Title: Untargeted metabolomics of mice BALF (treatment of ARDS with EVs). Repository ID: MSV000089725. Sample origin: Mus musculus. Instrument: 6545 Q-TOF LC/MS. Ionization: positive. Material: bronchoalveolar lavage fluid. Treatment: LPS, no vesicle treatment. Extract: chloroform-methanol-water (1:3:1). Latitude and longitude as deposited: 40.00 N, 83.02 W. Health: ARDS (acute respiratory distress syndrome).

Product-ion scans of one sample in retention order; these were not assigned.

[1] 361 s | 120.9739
DOMINANT, 70-100%: 84.9594 88.9530 | MINOR, 10-30%: 60.9867 70.9806 72.9874 75.0021 88.9825 | TRACE, 0-10%: 59.0290 61.0388 74.9306 77.0180 93.0131 103.0070 103.0356

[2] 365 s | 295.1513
DOMINANT, 70-100%: 162.0413 | MINOR, 10-30%: 88.0212 226.9028 | TRACE, 0-10%: 79.0454 82.9601 134.1160 136.0751 186.9925 196.9167 223.9165 226.9579 244.9727 245.0597 257.8571

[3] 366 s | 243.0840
DOMINANT, 70-100%: 243.0834 | MINOR, 10-30%: 84.9616 145.0079 146.9866 152.8893 162.1078 178.8810 189.8979 192.9375 206.9333 210.9506 212.9369 214.8990 225.0097

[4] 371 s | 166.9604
DOMINANT, 70-100%: 134.9572 166.9591 | MAJOR, 30-70%: 134.8865 | MINOR, 10-30%: 84.9573 88.9501 120.9776 149.0021 | TRACE, 0-10%: 72.9890 119.0104 136.9835 147.9049 149.0391 150.0247 150.9450

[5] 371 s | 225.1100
DOMINANT, 70-100%: 84.9605 192.9362 225.1085 | MAJOR, 30-70%: 160.9381 175.9341 | MINOR, 10-30%: 68.9838 86.0627 146.9010 166.9376 178.9069 181.9201 206.8890 | TRACE, 0-10%: 74.9301 146.9182

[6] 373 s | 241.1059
DOMINANT, 70-100%: 84.9602 100.0355 | MAJOR, 30-70%: 78.9815 146.9235 162.9396 164.9463 172.9353 190.9429 203.8928 204.9730 208.9476 209.0200 222.9526 225.0761

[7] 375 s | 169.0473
DOMINANT, 70-100%: 118.9200 136.9317 | MINOR, 10-30%: 114.9709 119.0085 133.0252 | TRACE, 0-10%: 76.9283 80.9440 81.0689 88.9953 101.0060 103.0164 120.9760 121.0127 141.0524

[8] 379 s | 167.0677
DOMINANT, 70-100%: 84.9590 88.9530 120.9549 | MAJOR, 30-70%: 56.9633 76.9256 86.9345 102.9441 105.0099 106.9769 112.0868 116.9320 116.9898 120.0826 148.9996

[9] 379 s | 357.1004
DOMINANT, 70-100%: 321.1222 | MINOR, 10-30%: 233.0693 277.0961 | TRACE, 0-10%: 100.9905 189.0419 194.8583 215.0518 238.0571 259.0850 267.1476 268.8517 284.8697 319.1129 321.0706

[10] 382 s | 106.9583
DOMINANT, 70-100%: 74.9315 | MAJOR, 30-70%: 59.0080 75.0032 89.0203 | MINOR, 10-30%: 77.0179 88.9531 | TRACE, 0-10%: 60.9875 62.9817 63.0025 76.9302 79.0536 84.9601 86.9287 88.9790

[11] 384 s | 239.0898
DOMINANT, 70-100%: 84.9594 93.0321 98.9788 174.9333 179.0696 239.0924 | MAJOR, 30-70%: 100.9266 181.0464 191.9869 192.9624 220.9358 | MINOR, 10-30%: 136.9317 162.9341 221.9179

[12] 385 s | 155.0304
DOMINANT, 70-100%: 123.0038 | MAJOR, 30-70%: 155.0304 | MINOR, 10-30%: 122.9308 136.9379 | TRACE, 0-10%: 76.9275 84.9601 106.9954 121.0075 122.9713 127.0311 127.9392 127.9606 137.0370 137.9616

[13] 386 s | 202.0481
DOMINANT, 70-100%: 162.9256 | MAJOR, 30-70%: 139.0402 183.9685

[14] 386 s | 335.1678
DOMINANT, 70-100%: 303.1415 | MAJOR, 30-70%: 233.0706 335.1682 | MINOR, 10-30%: 56.9634 159.0286 247.0874 277.0934 | TRACE, 0-10%: 189.0423 203.0590 239.8810 241.0485 258.8694 294.8171 317.0908

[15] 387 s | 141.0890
DOMINANT, 70-100%: 76.9283 76.9967 | MAJOR, 30-70%: 79.0137 81.9659 108.9741 109.0267 | MINOR, 10-30%: 93.0722 108.9259 | TRACE, 0-10%: 76.9723 82.9431 109.0488

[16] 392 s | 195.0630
DOMINANT, 70-100%: 195.0634 | TRACE, 0-10%: 84.9621 130.9673 148.9555 148.9699 162.9923 163.0158 163.9829 167.9611 175.8976 176.9352 176.9643 177.0065 177.0278

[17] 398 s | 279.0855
DOMINANT, 70-100%: 279.0829 | MAJOR, 30-70%: 270.1237 | MINOR, 10-30%: 118.9192 127.0385 136.9361 175.0340 192.8885 218.9108 228.8898 233.0773 235.8823 242.8690 242.9083 242.9366

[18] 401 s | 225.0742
DOMINANT, 70-100%: 81.0705 84.9577 192.9386 196.9948 | MAJOR, 30-70%: 57.0679 61.0099 74.9288 150.8971 169.9006 189.0191 190.8846 207.0479 207.1008 225.0731

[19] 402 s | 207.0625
DOMINANT, 70-100%: 84.9600 | MAJOR, 30-70%: 100.9880 130.9836 138.0546 140.9827 142.9480 144.9286 156.9911 188.8898 | MINOR, 10-30%: 85.0104 114.9212 156.9717 174.9687 200.9285

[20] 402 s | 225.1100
DOMINANT, 70-100%: 225.1092 | MAJOR, 30-70%: 192.9308 | MINOR, 10-30%: 84.9602 146.9321 156.9559 172.9335 172.9992 197.8911 206.9257 206.9498 | TRACE, 0-10%: 61.0054 109.0255 160.9386 162.9058

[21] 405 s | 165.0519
DOMINANT, 70-100%: 88.9684 103.0150 117.0297 146.9606 | MAJOR, 30-70%: 56.9423 68.9819 86.9561 100.9319 104.9944 132.8865 132.9021 136.9313 147.0032 165.0486

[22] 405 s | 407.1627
DOMINANT, 70-100%: 245.0972 | MAJOR, 30-70%: 130.0508 145.0617 | MINOR, 10-30%: 97.0674 101.0189 162.0235 175.0918 179.0463 199.0727 245.0587 287.8852 320.8315 334.3347 407.1687

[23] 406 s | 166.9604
DOMINANT, 70-100%: 88.9527 120.9534 | MAJOR, 30-70%: 84.9581 102.9405 104.9475 136.9837 | MINOR, 10-30%: 74.9307 93.0331 107.0058 107.0851 107.9186 121.0843 121.9923 145.0472

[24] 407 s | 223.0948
DOMINANT, 70-100%: 84.9594 | MAJOR, 30-70%: 145.9041 158.9152 172.9505 | MINOR, 10-30%: 56.9635 134.9412 147.9278 158.9941 160.9716 172.9380 186.9706 190.9674 204.8989 223.0929

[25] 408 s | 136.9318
DOMINANT, 70-100%: 136.9313 | TRACE, 0-10%: 60.9875 80.9436 90.9462 116.9882 118.9055 118.9841 119.0156 134.9325

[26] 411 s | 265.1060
DOMINANT, 70-100%: 265.1052 | MINOR, 10-30%: 84.9630 99.0449 136.9286 143.0880 160.9863 168.8532 169.0473 194.8773 197.8949 200.7966 210.8827 226.8748 232.9505

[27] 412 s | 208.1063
DOMINANT, 70-100%: 74.0596 143.9657 152.8822 185.8940 | MAJOR, 30-70%: 128.9642 178.8500 189.9482 | MINOR, 10-30%: 100.0303 143.9922 157.9546 160.0435 162.9431 164.9409 | TRACE, 0-10%: 208.1102

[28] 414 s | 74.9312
DOMINANT, 70-100%: 74.9314 | TRACE, 0-10%: 65.9770 65.9921

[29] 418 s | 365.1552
DOMINANT, 70-100%: 365.1559 | MINOR, 10-30%: 189.0453 233.0720 259.0905 266.9553 277.0990 321.1224 | TRACE, 0-10%: 61.0398 145.0165 278.8630 292.8678 300.8853 303.1060 347.1641

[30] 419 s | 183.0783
DOMINANT, 70-100%: 161.0649 | MAJOR, 30-70%: 139.0511 | MINOR, 10-30%: 117.0392 145.0156 183.0783 | TRACE, 0-10%: 95.0251 100.9903 109.1011 116.0283 130.0458 133.0271 136.9370 152.0558 159.0332

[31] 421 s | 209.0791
DOMINANT, 70-100%: 87.0430 190.9448 | MAJOR, 30-70%: 98.9741 172.9353 191.1456 198.8834 209.0793 | MINOR, 10-30%: 84.9585 132.9859 138.9341 161.0456 180.9180 190.8544 190.9250

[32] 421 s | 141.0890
DOMINANT, 70-100%: 76.9265 79.0102 122.9123 | MAJOR, 30-70%: 56.9425 76.9974 78.9856 90.9013 97.9703 108.9277 108.9586 109.0207 109.9403 116.9283 134.9453

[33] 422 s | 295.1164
DOMINANT, 70-100%: 295.1141 | MINOR, 10-30%: 162.0364 207.0994 | TRACE, 0-10%: 111.0043 182.9309 212.8292 212.9859 226.9565 231.0959 244.9060 249.1058 259.0966 276.8795 276.9066

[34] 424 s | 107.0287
DOMINANT, 70-100%: 74.9315 75.0024 | MAJOR, 30-70%: 59.0067 89.0209 | MINOR, 10-30%: 77.0159 | TRACE, 0-10%: 59.0282 74.9762 75.0455 78.9828 79.0568 85.0128 88.9503 89.0661

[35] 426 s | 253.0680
DOMINANT, 70-100%: 84.9600 | MAJOR, 30-70%: 69.0356 145.0125 161.0289 188.9131 206.8859 223.8736 | MINOR, 10-30%: 120.0791 122.0729 163.1214 191.8716 216.9373 220.9245 238.9336

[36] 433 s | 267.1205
DOMINANT, 70-100%: 267.1204 | MAJOR, 30-70%: 209.0788 | MINOR, 10-30%: 80.9489 123.0415 135.0108 136.9302 179.1066 192.8619 201.8862 202.8007 216.9386 230.9163 249.1107 | TRACE, 0-10%: 206.9539

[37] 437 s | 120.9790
DOMINANT, 70-100%: 84.9606 88.9532 102.9701 | MAJOR, 30-70%: 120.9788 | MINOR, 10-30%: 61.0390 92.9769 93.0125 103.0061 107.9319 | TRACE, 0-10%: 70.9781 80.9419 87.9553 91.0282 104.9412

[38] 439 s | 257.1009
DOMINANT, 70-100%: 257.1010 | MINOR, 10-30%: 87.0982 210.8574 | TRACE, 0-10%: 63.9638 134.9393 151.0368 170.9349 178.9691 180.9165 187.9020 192.9496 213.9046 224.9264 238.9915

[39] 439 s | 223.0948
DOMINANT, 70-100%: 89.0603 205.0865 223.0957 | MAJOR, 30-70%: 84.9584 132.9020 144.9902 172.9363 187.0659 | MINOR, 10-30%: 80.9622 86.9636 175.0533 186.9076 191.0365 212.8589

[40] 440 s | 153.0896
DOMINANT, 70-100%: 88.9523 | MAJOR, 30-70%: 102.9414 121.0044 122.9678 135.0200 | MINOR, 10-30%: 57.0679 73.0015 74.9306 90.9933 104.9585 109.0641 116.9330 120.9603 137.0262

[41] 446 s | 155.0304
DOMINANT, 70-100%: 95.0085 | MINOR, 10-30%: 76.9979 90.9032 90.9813 | TRACE, 0-10%: 56.9912 74.9976 80.9938 84.9607 104.9938 118.9272 122.9308 122.9991 134.9405 136.9328

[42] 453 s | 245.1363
DOMINANT, 70-100%: 245.1382 | MINOR, 10-30%: 86.0947 180.8786 181.1233 189.1495 226.9016 | TRACE, 0-10%: 84.9592 98.9768 105.0676 113.9062 143.0147 148.9592 191.0535 218.9152

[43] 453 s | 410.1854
DOMINANT, 70-100%: 410.1849 | MINOR, 10-30%: 290.0344 378.1916 | TRACE, 0-10%: 189.0416 215.1549 222.8840 226.0376 233.0720 306.7883 318.0254 318.8484 320.8561 346.1612 346.8344

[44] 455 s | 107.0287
DOMINANT, 70-100%: 107.0288 | MINOR, 10-30%: 74.9310 77.0177 | TRACE, 0-10%: 75.0029 77.0852 97.9563

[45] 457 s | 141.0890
DOMINANT, 70-100%: 141.0887 | MINOR, 10-30%: 108.9544 109.0232 | TRACE, 0-10%: 76.9274 84.9609 96.9594 97.0461 122.9310 123.0053 124.9849 125.9636

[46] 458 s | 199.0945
DOMINANT, 70-100%: 84.9590 | MAJOR, 30-70%: 74.9309 131.0381 154.9258 166.9384 199.0925 | MINOR, 10-30%: 120.9481 134.9434 137.0800 150.9649 155.9405 166.9578 176.9531 181.0146

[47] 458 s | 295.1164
DOMINANT, 70-100%: 295.1154 | MINOR, 10-30%: 230.9595 | TRACE, 0-10%: 90.9843 111.0442 135.0029 175.0886 180.1035 191.0686 226.9538 237.1056 244.9231 258.9501 276.8926 277.2180

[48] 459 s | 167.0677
DOMINANT, 70-100%: 120.9550 | MAJOR, 30-70%: 74.9295 84.9593 88.9539 105.0102 | MINOR, 10-30%: 68.9812 91.0557 105.0723 106.9736 107.0273 121.0005 132.9031 136.9840 137.0445

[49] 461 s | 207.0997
DOMINANT, 70-100%: 84.9595 118.9265 122.9425 174.9662 207.0999 | MAJOR, 30-70%: 74.9330 77.0074 128.9839 142.9496 156.9720 161.0198 161.9962 165.0889 165.9204

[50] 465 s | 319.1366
DOMINANT, 70-100%: 319.1364 | MINOR, 10-30%: 268.8836 | TRACE, 0-10%: 181.0163 196.8585 199.1314 228.1595 268.9119 273.0873 273.1281 273.8888 282.9354 283.0897 300.9940 302.1967

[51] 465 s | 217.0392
DOMINANT, 70-100%: 84.9605 | MINOR, 10-30%: 56.9640 138.9364 152.9867 153.0253 166.9964 | TRACE, 0-10%: 98.0934 114.9682 127.0018 137.0104 171.0881 184.9571 198.8808 199.0128

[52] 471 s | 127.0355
DOMINANT, 70-100%: 127.0340 | MAJOR, 30-70%: 109.0233 | MINOR, 10-30%: 95.0086 | TRACE, 0-10%: 70.9780 84.9577 93.9763 94.9352 94.9800 98.9364 99.9442 107.0233 108.9549 109.0771 110.9458

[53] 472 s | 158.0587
DOMINANT, 70-100%: 56.9633 84.9603 | MAJOR, 30-70%: 79.9574 80.9440 130.9195 139.9273 | MINOR, 10-30%: 95.9515 128.9453 128.9738 134.9445 | TRACE, 0-10%: 52.9471 74.9331 80.9650 113.9763

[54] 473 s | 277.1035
DOMINANT, 70-100%: 277.1023 | MAJOR, 30-70%: 173.0151 189.0885 189.8603 226.9050 | MINOR, 10-30%: 56.9646 144.9298 180.9606 182.8452 201.8858 208.9602 213.0085 226.9294 244.9416

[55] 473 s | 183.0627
DOMINANT, 70-100%: 136.9323 | MAJOR, 30-70%: 58.9545 64.9731 95.0877 132.9043 134.9179 | MINOR, 10-30%: 118.9211 119.0080 135.0024 138.9113 146.9691 150.9624 152.9252 183.0603

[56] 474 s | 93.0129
DOMINANT, 70-100%: 93.0134 | MINOR, 10-30%: 84.9599 | TRACE, 0-10%: 57.0151 60.9487 62.9900 63.0008 74.9287 74.9430 75.0011 90.9950

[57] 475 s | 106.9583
DOMINANT, 70-100%: 74.9309 75.0026 | MAJOR, 30-70%: 59.0068 77.0167 | MINOR, 10-30%: 89.0206 | TRACE, 0-10%: 52.9846 56.9640 60.9846 75.0371 75.0580 79.0582 84.9625 88.9524 105.0154

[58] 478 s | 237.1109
DOMINANT, 70-100%: 160.9901 204.9808 | MAJOR, 30-70%: 218.9367 | MINOR, 10-30%: 56.9613 84.9603 106.0370 128.9514 140.9862 172.9534 190.9426 192.9416 201.8867 222.9902 237.1104

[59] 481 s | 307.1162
DOMINANT, 70-100%: 307.1170 | MINOR, 10-30%: 58.0658 121.0837 221.0659 240.8436 254.9258 263.9027 | TRACE, 0-10%: 83.0494 230.0105 243.0600 244.8903 245.0539 278.8552 289.0670

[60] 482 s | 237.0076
DOMINANT, 70-100%: 84.9595 204.9810 | MAJOR, 30-70%: 144.9373 190.9439 192.9376 193.0806 | MINOR, 10-30%: 97.0610 130.8860 133.0110 140.9855 172.9080 204.8862 205.0845 219.1225

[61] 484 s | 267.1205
DOMINANT, 70-100%: 267.1205 | MAJOR, 30-70%: 83.0243 216.9395 | MINOR, 10-30%: 133.0833 136.9311 182.9138 199.1159 200.8859 202.9595 205.0535 205.1201 212.9432 216.9962 234.9393

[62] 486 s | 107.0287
DOMINANT, 70-100%: 107.0283 | MINOR, 10-30%: 74.9311 97.9593 | TRACE, 0-10%: 75.0003 77.0167 83.9929 88.9516

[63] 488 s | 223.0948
DOMINANT, 70-100%: 223.0951 | MAJOR, 30-70%: 84.9593 142.0901 178.9838 191.0024 | MINOR, 10-30%: 142.9825 144.9576 158.9708 161.0408 178.9599 186.9691 186.9986 190.9121 204.8893

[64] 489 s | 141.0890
DOMINANT, 70-100%: 76.9283 79.0129 | MAJOR, 30-70%: 95.0077 95.0844 109.0244 136.9258 | MINOR, 10-30%: 74.9293 81.0656 90.9549 92.9455 94.9452 97.0792 116.9311 123.0833

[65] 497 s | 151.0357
DOMINANT, 70-100%: 103.0138 119.0106 | MAJOR, 30-70%: 86.9625 118.9654 | MINOR, 10-30%: 73.0054 84.9580 88.9986 93.0029 114.9712 133.0224 | TRACE, 0-10%: 58.9602 68.9807 78.9457 133.1005

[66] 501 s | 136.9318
DOMINANT, 70-100%: 136.9311 | MINOR, 10-30%: 118.9204 119.0100 | TRACE, 0-10%: 76.9266 84.9597 119.0485

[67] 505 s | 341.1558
DOMINANT, 70-100%: 341.1581 | MAJOR, 30-70%: 197.0799 253.1431 | MINOR, 10-30%: 74.9286 84.0790 88.9781 178.9334 189.0397 211.0972 235.1260 272.9906 276.9090 281.1338 323.1515

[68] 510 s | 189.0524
DOMINANT, 70-100%: 189.0527 | MINOR, 10-30%: 171.1214 186.1158 | TRACE, 0-10%: 98.1035 125.0236 129.0159 154.0952 156.9164 156.9564 157.0164 159.9182 181.0210

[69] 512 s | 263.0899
DOMINANT, 70-100%: 56.9637 156.8879 166.8983 191.8966 198.9084 203.0586 213.0082 225.9118 | MAJOR, 30-70%: 68.9789 141.9839 192.8456 196.9279 198.9436 216.8685

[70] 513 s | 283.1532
DOMINANT, 70-100%: 283.1521 | MAJOR, 30-70%: 84.9613 147.0401 167.0661 | MINOR, 10-30%: 139.0730 149.0569 169.1196 195.1364 204.9009 209.0832 265.1389 | TRACE, 0-10%: 181.9789 232.9533 247.9229

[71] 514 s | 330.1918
DOMINANT, 70-100%: 223.8904 227.9474 273.8542 312.2196 | MAJOR, 30-70%: 72.0807 84.9612 124.0869 141.0885 213.1437 220.8839 249.9252 279.9089 293.9712 294.1903

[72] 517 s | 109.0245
DOMINANT, 70-100%: 109.0245 | MINOR, 10-30%: 76.9272 79.0118 | TRACE, 0-10%: 76.9601 76.9983 79.0440 79.0550 90.9797 92.9814 101.0101

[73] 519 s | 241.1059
DOMINANT, 70-100%: 241.1047 | MAJOR, 30-70%: 162.9429 | MINOR, 10-30%: 152.9420 165.0117 177.8750 223.0625 | TRACE, 0-10%: 153.0260 162.8810 162.9147 175.9308 176.9905 181.0506 183.9298 195.0857

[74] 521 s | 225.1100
DOMINANT, 70-100%: 225.1108 | MAJOR, 30-70%: 172.9318 | MINOR, 10-30%: 57.0682 60.9877 160.9354 160.9859 174.9656 177.9333 | TRACE, 0-10%: 177.9619 195.8146

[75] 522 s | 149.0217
DOMINANT, 70-100%: 116.9862 | MAJOR, 30-70%: 84.9597 | MINOR, 10-30%: 149.0228 | TRACE, 0-10%: 117.0286 121.0098

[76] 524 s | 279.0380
DOMINANT, 70-100%: 149.0231 | MAJOR, 30-70%: 189.0037 193.0497 211.0344 233.0294 236.8757 | MINOR, 10-30%: 84.9590 135.0797 176.1474 196.8957 201.0081 210.8904 214.9190 226.8553

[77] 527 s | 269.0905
DOMINANT, 70-100%: 84.9590 218.9360 269.0929 | MAJOR, 30-70%: 86.9626 155.0405 160.8991 160.9174 190.9369 204.8858 218.9664 222.9170 225.0820 232.9486 | MINOR, 10-30%: 130.8901

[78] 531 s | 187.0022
DOMINANT, 70-100%: 187.0033 | MAJOR, 30-70%: 168.9573 | MINOR, 10-30%: 97.0972 113.0074 136.9340 143.0031 155.0035 168.9884 | TRACE, 0-10%: 84.9590 103.0499 154.9696 159.1765 161.9060 169.0321

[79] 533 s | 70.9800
DOMINANT, 70-100%: 70.9810 | TRACE, 0-10%: 51.6709

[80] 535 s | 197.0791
DOMINANT, 70-100%: 197.0783 | MINOR, 10-30%: 132.9030 136.9337 187.8827 187.8992 | TRACE, 0-10%: 84.9567 103.0134 147.0368 154.1188 164.9418 164.9682 165.0121 179.0386 179.1088

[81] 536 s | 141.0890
DOMINANT, 70-100%: 76.9267 79.0135 | MAJOR, 30-70%: 76.9972 | MINOR, 10-30%: 82.0501 108.9517 109.0226 112.0739 122.9471 | TRACE, 0-10%: 59.0057 84.9593 90.9002 118.9217 134.8937 136.9301

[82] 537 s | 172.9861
DOMINANT, 70-100%: 172.9862 | MINOR, 10-30%: 138.9266 140.9590 154.9839 156.9650 | TRACE, 0-10%: 93.0723 103.0057 108.9541 133.9243 136.9305 141.0017 141.0224 154.9432 155.0007

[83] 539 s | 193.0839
DOMINANT, 70-100%: 193.0842 | MINOR, 10-30%: 146.9739 | TRACE, 0-10%: 61.0391 81.0673 84.9610 128.9642 151.1055 160.9818 161.0150 174.9527 175.0247 175.0443 180.9144 183.9608

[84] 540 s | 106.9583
DOMINANT, 70-100%: 74.9302 75.0026 | MAJOR, 30-70%: 59.0075 89.0176 | MINOR, 10-30%: 59.0512 88.9544 | TRACE, 0-10%: 60.9858 65.0355 76.9970 77.0148 78.9832 78.9948 83.0108 91.0547

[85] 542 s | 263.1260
DOMINANT, 70-100%: 263.1272 | MINOR, 10-30%: 56.0492 84.9607 156.8913 198.9414 212.9559 233.0726 | TRACE, 0-10%: 109.1034 125.0180 153.0005 198.8564 199.9604 214.9484 230.8894

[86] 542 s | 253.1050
DOMINANT, 70-100%: 84.9593 | MAJOR, 30-70%: 136.9337 174.9549 187.9499 215.8895 220.9352 | MINOR, 10-30%: 58.0649 85.9625 109.9813 188.9088 192.9798 193.0868 193.1261 202.9538

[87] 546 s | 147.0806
DOMINANT, 70-100%: 68.9816 | MAJOR, 30-70%: 84.9611 | MINOR, 10-30%: 86.9912 88.9984 90.9027 100.9542 110.9531 128.0581 147.0809 | TRACE, 0-10%: 86.9634 101.0087 102.9394 103.0156 129.0664

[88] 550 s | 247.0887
DOMINANT, 70-100%: 247.0900 | MAJOR, 30-70%: 214.9170 | MINOR, 10-30%: 83.0211 | TRACE, 0-10%: 82.9467 182.9643 187.0780 190.0849 196.8614 214.9612 214.9853 229.0159

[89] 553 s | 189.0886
DOMINANT, 70-100%: 84.9604 120.9211 126.9645 | MAJOR, 30-70%: 138.9271 | MINOR, 10-30%: 77.0400 96.9365 129.0033 130.8852 140.9852 143.0393 144.9115 147.0809 170.9438 171.0120

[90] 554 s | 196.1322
DOMINANT, 70-100%: 168.9170 196.1304 | MAJOR, 30-70%: 84.9591 86.9533 109.0621 136.0740 138.0666 147.9018 148.0406 153.9308 161.9260 178.8863 | MINOR, 10-30%: 150.9130 150.9518

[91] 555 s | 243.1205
DOMINANT, 70-100%: 56.9661 | MAJOR, 30-70%: 183.0669 192.9355 211.0289 243.1230 | MINOR, 10-30%: 81.0546 84.9600 123.0789 166.9432 182.9748 192.9905 193.0692 196.9231 224.9108
